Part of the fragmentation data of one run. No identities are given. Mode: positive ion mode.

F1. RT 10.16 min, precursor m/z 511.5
(220.9 18)
(242.8 13)
(251.4 13)
(308.9 6)
(362.0 6)
(458.9 9)
(467.0 6)
(490.8 7)
(494.3 41)
(503.0 100)

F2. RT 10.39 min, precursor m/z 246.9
(106.8 3)
(192.5 7)
(201.0 4)
(218.6 100)
(233.8 3)
(235.6 21)
(236.5 27)
(240.2 4)
(241.7 30)
(247.0 4)

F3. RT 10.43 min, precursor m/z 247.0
(107.1 3)
(174.7 5)
(191.3 5)
(200.9 4)
(217.4 7)
(218.7 100)
(234.5 7)
(235.4 8)
(236.4 45)
(241.7 23)

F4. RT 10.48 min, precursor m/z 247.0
(166.1 3)
(174.5 5)
(191.7 3)
(192.5 3)
(218.6 100)
(233.5 2)
(235.2 9)
(236.3 31)
(241.7 26)
(242.7 3)

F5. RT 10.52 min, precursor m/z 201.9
(130.9 9)
(148.6 7)
(174.2 26)
(174.9 37)
(179.0 11)
(183.0 8)
(185.1 9)
(190.0 11)
(192.4 100)
(202.0 12)

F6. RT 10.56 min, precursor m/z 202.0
(85.1 10)
(173.7 21)
(174.7 67)
(178.5 19)
(182.8 22)
(183.8 17)
(185.0 19)
(190.6 15)
(192.4 100)
(201.8 13)

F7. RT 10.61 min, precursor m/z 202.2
(142.0 29)
(160.5 20)
(173.8 58)
(174.8 37)
(178.7 100)
(184.1 28)
(184.9 51)
(192.5 89)
(197.8 22)
(201.9 68)

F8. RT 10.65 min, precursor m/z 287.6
(184.2 100)
(202.6 35)
(226.2 60)
(241.1 38)
(242.9 33)
(269.1 63)
(270.1 86)
(272.2 45)
(276.2 47)
(279.7 36)

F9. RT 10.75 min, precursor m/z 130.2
(57.0 23)
(74.0 100)
(74.9 5)
(89.4 5)
(103.1 10)
(110.2 12)
(112.8 5)
(117.7 6)
(118.6 5)
(119.8 8)

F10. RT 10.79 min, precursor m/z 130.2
(57.0 26)
(74.0 100)
(89.1 7)
(96.3 14)
(102.9 9)
(113.0 31)
(119.7 5)
(127.5 5)
(128.7 5)
(130.1 8)

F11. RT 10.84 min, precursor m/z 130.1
(56.9 15)
(74.0 100)
(82.8 11)
(88.2 12)
(89.0 7)
(102.1 6)
(113.1 5)
(118.6 24)
(127.3 35)

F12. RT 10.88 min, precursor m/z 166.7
(124.2 3)
(125.7 100)
(142.0 5)
(142.8 3)
(143.6 67)
(151.2 5)
(155.0 5)
(160.3 2)
(161.4 7)
(166.6 43)

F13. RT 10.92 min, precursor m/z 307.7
(247.8 9)
(249.0 8)
(272.4 9)
(278.0 6)
(280.1 11)
(283.6 6)
(289.1 16)
(290.1 18)
(290.9 100)
(301.7 5)

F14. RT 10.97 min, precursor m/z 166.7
(125.8 100)
(142.6 9)
(143.6 64)
(147.9 4)
(149.0 3)
(151.0 10)
(152.1 3)
(161.5 5)
(166.7 31)

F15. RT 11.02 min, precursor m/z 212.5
(119.2 27)
(142.9 19)
(170.4 31)
(171.9 30)
(188.8 56)
(194.1 52)
(195.0 60)
(196.1 34)
(200.1 44)
(212.2 100)

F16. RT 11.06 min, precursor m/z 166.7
(107.2 4)
(124.3 3)
(125.8 100)
(141.1 2)
(141.9 3)
(143.5 56)
(151.1 5)
(161.6 6)
(166.6 37)

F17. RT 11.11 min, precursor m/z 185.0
(141.0 100)
(142.9 18)
(143.7 31)
(161.0 83)
(161.8 47)
(166.0 27)
(167.0 30)
(172.3 57)
(176.2 22)
(184.8 18)

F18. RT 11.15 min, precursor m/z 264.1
(137.4 6)
(152.1 100)
(191.1 5)
(192.2 4)
(218.8 11)
(234.5 11)
(255.5 4)
(257.7 9)
(259.3 8)
(264.1 14)

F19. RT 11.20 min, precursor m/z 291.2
(89.0 9)
(133.0 29)
(140.6 7)
(150.2 9)
(151.0 100)
(247.0 6)
(261.7 8)
(272.0 5)
(273.2 8)
(291.4 11)

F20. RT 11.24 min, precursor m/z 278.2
(151.2 6)
(165.5 4)
(166.1 100)
(166.9 2)
(278.1 46)

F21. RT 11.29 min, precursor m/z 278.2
(151.1 5)
(166.1 100)
(167.0 5)
(278.2 43)

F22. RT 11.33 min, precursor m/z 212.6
(94.0 16)
(155.5 13)
(166.7 19)
(171.8 14)
(179.0 18)
(180.1 100)
(181.1 18)
(193.8 20)
(195.0 72)
(212.4 63)

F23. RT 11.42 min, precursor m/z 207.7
(106.2 8)
(122.0 65)
(123.0 100)
(124.0 5)
(133.0 9)
(149.0 8)
(150.9 9)
(184.9 7)
(188.8 9)
(208.0 16)

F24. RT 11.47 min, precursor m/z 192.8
(121.9 100)
(122.9 16)
(146.9 10)
(151.9 22)
(156.5 8)
(167.3 8)
(168.7 12)
(169.7 18)
(174.9 9)
(192.4 40)

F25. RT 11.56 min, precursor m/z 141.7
(59.8 6)
(123.0 8)
(125.0 5)
(128.6 5)
(129.4 6)
(130.1 94)
(137.0 6)
(137.9 5)
(138.9 32)
(141.8 100)

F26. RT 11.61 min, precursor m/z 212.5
(153.1 34)
(177.0 34)
(180.1 68)
(188.8 67)
(189.9 34)
(194.5 80)
(195.1 71)
(197.6 54)
(200.4 28)
(212.8 100)

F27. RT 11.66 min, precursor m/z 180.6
(122.9 7)
(140.0 4)
(157.4 2)
(161.9 6)
(162.9 100)
(168.2 11)
(172.1 3)
(176.4 5)
(177.6 3)
(180.8 5)

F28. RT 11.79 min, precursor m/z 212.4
(148.9 31)
(157.1 16)
(159.1 16)
(176.9 75)
(188.8 17)
(194.0 38)
(195.0 100)
(203.3 13)
(208.6 12)
(212.6 37)

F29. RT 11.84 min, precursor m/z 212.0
(170.1 31)
(177.0 32)
(179.0 25)
(186.2 23)
(188.3 30)
(192.9 22)
(194.1 68)
(195.0 100)
(205.9 42)
(212.0 35)

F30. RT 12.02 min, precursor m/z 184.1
(123.4 14)
(141.9 58)
(142.8 61)
(152.9 13)
(154.7 20)
(159.7 100)
(160.7 73)
(165.1 24)
(177.9 14)
(183.7 90)

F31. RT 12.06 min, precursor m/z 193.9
(58.1 14)
(95.2 8)
(122.9 11)
(135.0 60)
(152.0 88)
(166.2 9)
(169.6 100)
(176.0 28)
(181.8 8)
(185.2 7)

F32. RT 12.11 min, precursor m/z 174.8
(87.1 49)
(129.9 42)
(132.0 34)
(147.0 37)
(156.1 51)
(156.9 31)
(159.6 76)
(162.0 100)
(162.9 39)
(171.0 82)

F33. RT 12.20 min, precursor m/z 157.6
(97.0 6)
(106.9 100)
(124.8 65)
(130.0 63)
(140.8 16)
(145.7 11)
(147.7 30)
(152.8 5)
(153.7 12)
(157.4 5)

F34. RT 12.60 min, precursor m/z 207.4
(104.2 5)
(105.1 10)
(121.4 4)
(122.0 72)
(123.0 100)
(149.1 7)
(171.9 5)
(179.0 6)
(184.8 12)
(207.7 14)

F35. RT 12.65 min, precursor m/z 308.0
(163.1 7)
(219.3 11)
(220.2 18)
(237.8 5)
(261.5 6)
(262.6 5)
(290.2 17)
(291.0 100)
(301.0 6)
(308.2 11)

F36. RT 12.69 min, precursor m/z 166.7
(125.1 3)
(125.8 100)
(138.9 2)
(141.9 4)
(143.6 63)
(150.9 6)
(161.2 4)
(166.7 48)

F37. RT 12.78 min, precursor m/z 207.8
(105.1 21)
(106.2 16)
(122.0 76)
(123.0 100)
(149.1 16)
(182.4 6)
(184.8 28)
(189.2 5)
(190.1 5)
(207.7 14)

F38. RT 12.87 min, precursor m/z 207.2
(105.1 10)
(122.0 100)
(122.9 12)
(145.8 2)
(162.4 4)

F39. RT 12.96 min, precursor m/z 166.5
(125.0 3)
(125.8 100)
(141.8 4)
(143.0 9)
(143.7 43)
(148.9 3)
(151.1 4)
(161.5 4)
(166.7 48)

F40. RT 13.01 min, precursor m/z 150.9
(88.9 6)
(106.2 6)
(109.8 7)
(127.7 100)
(130.5 7)
(134.1 4)
(138.8 6)
(145.6 16)
(146.8 7)
(150.8 44)

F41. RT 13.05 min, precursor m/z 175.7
(86.9 31)
(134.2 58)
(135.1 27)
(147.9 28)
(151.9 44)
(156.9 50)
(158.1 100)
(162.7 65)
(165.6 46)
(171.8 73)

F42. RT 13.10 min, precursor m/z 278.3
(151.2 2)
(166.1 100)
(167.2 2)
(278.2 39)

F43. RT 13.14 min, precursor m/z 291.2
(89.0 14)
(132.9 8)
(151.0 100)
(246.1 6)
(261.7 11)
(272.5 8)
(273.3 12)
(275.0 9)
(290.8 10)
(291.4 10)

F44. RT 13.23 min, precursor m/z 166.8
(125.8 100)
(143.6 70)
(148.9 2)
(151.1 6)
(166.7 45)

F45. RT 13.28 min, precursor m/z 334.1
(115.9 64)
(164.3 4)
(219.1 100)
(275.8 6)
(307.3 4)
(311.0 8)
(318.3 10)
(325.1 7)
(328.0 4)
(334.2 20)

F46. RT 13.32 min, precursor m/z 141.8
(97.0 8)
(100.8 8)
(114.1 19)
(124.8 16)
(130.1 80)
(136.0 9)
(136.8 11)
(137.9 8)
(138.9 20)
(141.8 100)

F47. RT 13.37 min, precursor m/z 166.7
(125.0 6)
(125.8 100)
(141.1 3)
(142.6 10)
(143.6 38)
(150.9 4)
(153.7 2)
(161.5 5)
(166.6 58)

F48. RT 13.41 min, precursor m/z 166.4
(120.0 2)
(124.9 12)
(125.8 100)
(141.8 2)
(143.6 68)
(150.4 3)
(151.1 13)
(160.9 10)
(164.2 3)
(166.6 70)

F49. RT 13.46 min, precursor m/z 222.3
(119.0 34)
(122.0 36)
(123.0 55)
(177.8 100)
(178.9 25)
(184.0 30)
(193.0 30)
(204.1 60)
(209.9 51)
(222.0 49)

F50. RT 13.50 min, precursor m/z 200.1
(73.0 13)
(74.1 44)
(158.1 17)
(158.8 100)
(165.1 14)
(167.0 11)
(176.7 31)
(181.3 20)
(182.9 31)
(188.2 28)

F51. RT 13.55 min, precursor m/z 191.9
(105.0 12)
(122.0 100)
(146.9 5)
(149.9 98)
(167.6 66)
(168.8 6)
(173.2 6)
(179.0 4)
(186.1 5)
(191.8 23)

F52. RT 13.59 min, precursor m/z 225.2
(93.0 13)
(164.9 100)
(165.7 10)
(189.1 20)
(196.1 14)
(200.7 25)
(201.6 12)
(205.5 18)
(206.4 27)
(207.2 13)

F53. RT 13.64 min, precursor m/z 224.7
(93.2 10)
(120.9 13)
(164.9 100)
(165.9 15)
(179.2 10)
(182.9 14)
(189.0 20)
(200.7 73)
(207.0 38)
(224.3 17)

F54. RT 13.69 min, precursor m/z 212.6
(66.9 20)
(157.1 22)
(169.9 21)
(177.1 22)
(182.5 27)
(184.0 17)
(194.0 45)
(194.8 100)
(197.3 17)
(212.8 34)

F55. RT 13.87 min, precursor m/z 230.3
(157.0 1)
(183.0 2)
(203.0 1)
(212.1 20)
(220.8 1)
(226.2 1)
(230.2 100)

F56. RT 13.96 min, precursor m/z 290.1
(122.0 6)
(168.5 5)
(189.8 2)
(234.2 3)
(242.1 38)
(262.1 7)
(266.6 3)
(272.2 26)
(273.5 3)
(290.1 100)

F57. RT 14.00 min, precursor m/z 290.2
(121.9 19)
(167.7 4)
(207.4 3)
(234.2 7)
(241.4 7)
(242.2 62)
(262.2 33)
(272.2 36)
(282.7 5)
(290.2 100)

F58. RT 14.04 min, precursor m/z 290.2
(118.2 5)
(122.0 26)
(234.2 4)
(242.1 100)
(262.0 6)
(266.0 6)
(268.7 7)
(272.2 30)
(273.0 6)
(290.2 100)

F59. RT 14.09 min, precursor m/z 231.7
(161.1 35)
(174.9 37)
(190.1 28)
(197.9 33)
(202.8 83)
(206.4 29)
(212.9 100)
(213.9 37)
(219.5 35)
(225.7 32)

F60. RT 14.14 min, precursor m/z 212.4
(88.2 13)
(119.2 21)
(124.7 15)
(170.9 27)
(184.2 35)
(188.7 28)
(193.9 25)
(194.9 60)
(200.5 45)
(212.1 100)

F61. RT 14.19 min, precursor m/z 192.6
(122.0 100)
(123.0 7)
(132.8 7)
(146.9 13)
(149.9 6)
(151.0 6)
(151.9 19)
(157.7 3)
(169.7 12)
(192.7 22)

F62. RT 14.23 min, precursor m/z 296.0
(137.0 5)
(148.9 3)
(155.4 2)
(170.0 4)
(243.1 5)
(261.1 15)
(266.7 3)
(278.2 25)
(279.0 100)
(291.9 4)

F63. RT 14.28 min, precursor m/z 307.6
(194.0 49)
(220.2 39)
(278.9 61)
(283.0 41)
(289.1 43)
(290.1 56)
(290.8 100)
(291.4 77)
(301.2 76)
(307.4 52)

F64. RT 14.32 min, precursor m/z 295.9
(210.2 4)
(223.1 3)
(232.9 5)
(235.5 4)
(243.2 6)
(261.0 21)
(276.9 5)
(278.2 28)
(279.1 100)
(289.9 4)

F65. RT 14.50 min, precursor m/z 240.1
(109.1 9)
(132.9 6)
(177.0 4)
(181.0 6)
(182.4 12)
(183.0 7)
(204.5 5)
(221.8 5)
(223.1 10)
(240.2 100)

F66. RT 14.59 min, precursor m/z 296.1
(155.4 5)
(169.9 5)
(233.1 17)
(243.2 10)
(260.1 7)
(261.2 28)
(277.1 12)
(278.2 32)
(279.1 100)
(295.9 12)

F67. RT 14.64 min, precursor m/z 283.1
(149.2 12)
(177.1 17)
(184.1 11)
(247.1 76)
(248.2 14)
(254.9 10)
(265.1 100)
(266.0 18)
(277.7 12)
(283.0 14)

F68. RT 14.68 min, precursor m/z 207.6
(105.2 20)
(106.1 7)
(107.9 5)
(122.0 66)
(122.9 100)
(149.0 12)
(185.0 11)
(189.1 7)
(190.1 5)
(207.2 16)

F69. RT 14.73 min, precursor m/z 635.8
(292.3 16)
(454.1 20)
(551.5 47)
(570.2 25)
(577.0 16)
(591.1 17)
(599.2 29)
(617.0 39)
(617.7 52)
(635.4 100)

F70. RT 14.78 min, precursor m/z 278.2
(151.0 5)
(166.1 100)
(206.6 2)
(261.1 3)
(278.1 48)

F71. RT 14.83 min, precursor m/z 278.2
(151.1 7)
(161.1 2)
(166.1 100)
(278.2 35)

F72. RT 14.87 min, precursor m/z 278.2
(151.2 6)
(166.1 100)
(167.1 2)
(261.0 4)
(278.1 48)

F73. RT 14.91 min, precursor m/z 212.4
(94.0 28)
(165.8 36)
(170.2 22)
(184.0 23)
(185.1 21)
(188.6 34)
(194.2 25)
(195.0 54)
(200.3 28)
(212.0 100)

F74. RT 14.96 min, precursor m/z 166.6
(106.9 2)
(125.8 100)
(141.8 3)
(143.0 6)
(143.7 26)
(148.7 4)
(151.2 4)
(166.7 73)

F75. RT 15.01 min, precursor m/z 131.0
(42.1 8)
(57.1 8)
(58.1 17)
(74.1 100)
(84.1 4)
(86.9 4)
(112.8 10)
(118.4 9)
(119.8 2)
(120.6 7)

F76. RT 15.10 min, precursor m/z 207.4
(105.0 5)
(106.4 16)
(122.0 59)
(123.0 100)
(149.1 17)
(160.9 4)
(179.7 4)
(184.9 5)
(189.2 7)
(195.1 6)

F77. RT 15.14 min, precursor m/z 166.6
(80.9 3)
(125.8 100)
(137.4 3)
(141.7 3)
(143.5 46)
(151.1 12)
(161.6 6)
(164.3 2)
(166.7 69)

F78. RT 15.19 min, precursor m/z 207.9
(105.0 7)
(106.2 8)
(122.0 52)
(123.0 100)
(124.0 6)
(148.8 15)
(163.2 5)
(165.3 6)
(188.9 7)
(207.8 9)

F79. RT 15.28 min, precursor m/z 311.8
(179.0 39)
(255.4 11)
(257.3 8)
(276.0 15)
(277.0 10)
(293.4 53)
(294.2 100)
(295.9 11)
(303.6 27)
(311.6 40)

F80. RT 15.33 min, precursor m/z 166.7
(125.7 100)
(141.3 3)
(142.8 4)
(143.6 56)
(148.8 3)
(151.2 8)
(154.8 2)
(160.0 2)
(161.4 5)
(166.7 57)

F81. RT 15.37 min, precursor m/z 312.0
(169.8 3)
(178.9 13)
(207.3 3)
(276.8 7)
(288.1 7)
(293.2 12)
(294.1 100)
(300.3 7)
(305.9 5)
(307.4 3)

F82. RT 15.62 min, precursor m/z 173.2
(115.9 18)
(125.8 6)
(130.0 32)
(132.0 40)
(145.1 8)
(149.6 100)
(153.9 8)
(154.8 75)
(155.9 8)
(161.4 10)

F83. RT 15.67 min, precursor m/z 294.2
(152.7 8)
(174.8 11)
(247.7 11)
(249.0 12)
(259.1 8)
(275.2 19)
(276.3 31)
(277.1 100)
(288.0 8)
(294.4 36)

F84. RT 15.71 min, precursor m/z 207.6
(105.2 9)
(106.1 9)
(121.4 7)
(122.0 60)
(123.0 100)
(148.9 12)
(162.9 6)
(179.0 8)
(188.2 8)
(189.2 13)

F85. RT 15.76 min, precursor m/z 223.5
(145.3 21)
(149.0 21)
(164.8 100)
(168.1 26)
(176.7 42)
(194.8 23)
(205.1 30)
(205.9 23)
(207.1 52)
(223.6 42)

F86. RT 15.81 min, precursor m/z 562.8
(417.2 15)
(456.9 8)
(491.1 6)
(507.2 8)
(517.3 13)
(519.4 12)
(535.2 100)
(544.4 9)
(545.2 29)
(562.5 16)

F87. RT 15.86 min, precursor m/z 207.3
(105.1 11)
(106.1 2)
(120.8 2)
(122.0 100)
(123.0 20)
(146.0 3)
(148.9 3)
(162.7 3)
(207.5 3)

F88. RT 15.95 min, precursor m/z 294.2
(156.0 4)
(167.9 8)
(179.1 11)
(231.4 5)
(259.2 11)
(275.0 9)
(276.5 30)
(277.1 100)
(281.1 5)
(294.6 5)

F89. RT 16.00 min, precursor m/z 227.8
(90.9 8)
(95.1 7)
(150.9 6)
(158.9 10)
(165.4 8)
(203.9 6)
(209.1 62)
(210.0 13)
(221.7 10)
(228.2 100)

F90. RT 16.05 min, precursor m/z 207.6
(97.9 7)
(106.2 14)
(122.0 64)
(123.0 100)
(146.9 5)
(148.9 6)
(188.9 15)
(190.2 6)
(192.3 5)
(207.9 6)

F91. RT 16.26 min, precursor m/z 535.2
(390.5 5)
(401.0 8)
(413.2 6)
(429.3 17)
(430.1 5)
(441.1 100)
(442.1 25)
(507.2 67)
(508.3 15)
(535.5 14)

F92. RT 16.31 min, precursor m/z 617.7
(291.2 29)
(391.5 31)
(512.2 43)
(546.0 41)
(562.2 29)
(589.1 61)
(599.3 27)
(600.4 38)
(608.4 28)
(617.3 100)

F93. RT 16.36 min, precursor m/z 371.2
(268.2 100)
(350.2 4)
(351.3 4)
(356.9 5)
(360.3 11)
(361.0 5)
(363.2 5)
(365.0 4)
(365.9 5)
(371.3 17)

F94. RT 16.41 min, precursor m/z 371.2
(230.0 3)
(268.2 100)
(352.5 3)
(353.3 3)
(354.4 4)
(360.3 4)
(361.6 5)
(363.2 7)
(367.8 5)
(371.4 15)

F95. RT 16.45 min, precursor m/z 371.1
(268.3 100)
(269.1 5)
(343.9 6)
(348.2 4)
(350.9 7)
(355.6 7)
(361.2 4)
(364.7 8)
(366.7 5)
(370.8 15)

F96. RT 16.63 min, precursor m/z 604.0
(545.3 10)
(546.2 100)
(547.2 35)
(548.3 4)
(557.3 14)
(558.2 3)

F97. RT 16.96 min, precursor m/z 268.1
(98.9 4)
(134.8 4)
(153.0 4)
(184.0 4)
(215.1 5)
(232.5 4)
(233.1 15)
(250.2 13)
(251.0 100)
(268.3 16)

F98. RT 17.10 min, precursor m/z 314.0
(206.9 3)
(261.0 3)
(278.0 13)
(278.9 9)
(295.2 6)
(296.1 100)
(299.1 5)
(303.4 3)
(310.6 9)
(314.4 32)

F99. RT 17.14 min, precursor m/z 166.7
(106.6 3)
(125.1 5)
(125.8 100)
(142.6 3)
(143.5 54)
(148.1 3)
(149.1 5)
(151.1 18)
(154.9 2)
(166.7 77)

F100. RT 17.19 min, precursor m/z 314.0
(171.9 4)
(185.3 4)
(186.2 4)
(260.9 5)
(268.2 4)
(277.9 10)
(295.0 7)
(296.0 100)
(312.4 3)
(314.2 16)

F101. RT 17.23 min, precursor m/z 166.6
(120.8 3)
(125.1 5)
(125.8 100)
(141.1 3)
(142.9 5)
(143.6 45)
(148.3 2)
(151.2 9)
(161.6 4)
(166.6 84)

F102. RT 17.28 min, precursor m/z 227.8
(88.1 68)
(129.9 17)
(158.8 47)
(180.9 24)
(185.5 19)
(191.0 16)
(200.7 23)
(209.0 100)
(210.0 29)
(228.2 70)

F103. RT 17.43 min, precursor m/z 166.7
(80.9 2)
(95.9 3)
(125.1 5)
(125.8 100)
(142.7 9)
(143.7 30)
(151.1 14)
(161.6 4)
(166.7 69)

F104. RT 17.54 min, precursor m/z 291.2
(129.8 14)
(132.8 17)
(149.4 28)
(150.9 100)
(207.2 13)
(229.1 14)
(256.3 11)
(272.3 23)
(282.4 14)
(291.1 14)

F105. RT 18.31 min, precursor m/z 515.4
(214.9 6)
(258.8 6)
(365.0 3)
(371.2 4)
(398.8 3)
(428.3 3)
(495.9 5)
(497.2 100)
(498.2 30)
(515.3 12)

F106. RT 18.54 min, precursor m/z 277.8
(88.9 2)
(133.0 3)
(150.9 19)
(166.1 100)
(260.2 3)
(276.1 3)
(278.1 46)

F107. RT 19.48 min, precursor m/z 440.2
(382.9 10)
(417.9 16)
(420.1 10)
(420.9 38)
(423.1 100)
(424.5 6)
(425.5 28)
(426.3 2)
(434.5 7)

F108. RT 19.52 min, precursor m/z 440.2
(406.4 43)
(409.2 20)
(419.1 10)
(419.9 37)
(420.7 12)
(422.9 100)
(429.1 25)
(435.7 32)
(440.4 50)

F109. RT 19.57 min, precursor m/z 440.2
(257.0 7)
(403.2 2)
(423.1 100)
(429.4 3)
(440.6 12)

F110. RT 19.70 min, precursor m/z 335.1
(106.7 3)
(132.9 20)
(140.8 3)
(151.0 2)
(176.8 6)
(184.5 4)
(194.9 100)
(228.7 11)
(272.8 3)
(291.0 2)

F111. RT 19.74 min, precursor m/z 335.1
(132.9 10)
(140.2 2)
(140.8 4)
(176.8 15)
(195.0 100)
(226.1 3)
(227.7 4)
(228.9 11)
(272.8 7)
(291.0 4)

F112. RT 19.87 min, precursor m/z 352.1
(267.2 70)
(306.8 15)
(335.0 100)
(340.7 10)
(344.5 59)
(347.1 14)
(350.3 18)

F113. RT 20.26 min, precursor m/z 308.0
(161.1 2)
(279.1 5)
(288.1 7)
(290.2 8)
(291.0 100)
(305.3 6)

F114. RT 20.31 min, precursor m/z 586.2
(527.7 88)
(583.3 42)
(586.3 100)

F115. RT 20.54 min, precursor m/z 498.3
(327.0 5)
(481.1 100)
(498.4 14)

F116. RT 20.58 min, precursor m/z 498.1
(286.8 2)
(327.1 4)
(480.3 6)
(481.1 100)
(498.4 25)

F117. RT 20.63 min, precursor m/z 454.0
(242.7 3)
(423.9 5)
(431.4 3)
(432.9 4)
(434.1 8)
(435.8 11)
(437.1 100)
(448.8 3)
(453.6 13)

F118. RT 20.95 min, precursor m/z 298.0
(148.9 6)
(171.0 6)
(183.0 7)
(192.9 5)
(199.1 4)
(225.1 5)
(245.1 17)
(263.1 63)
(280.1 100)
(281.1 27)
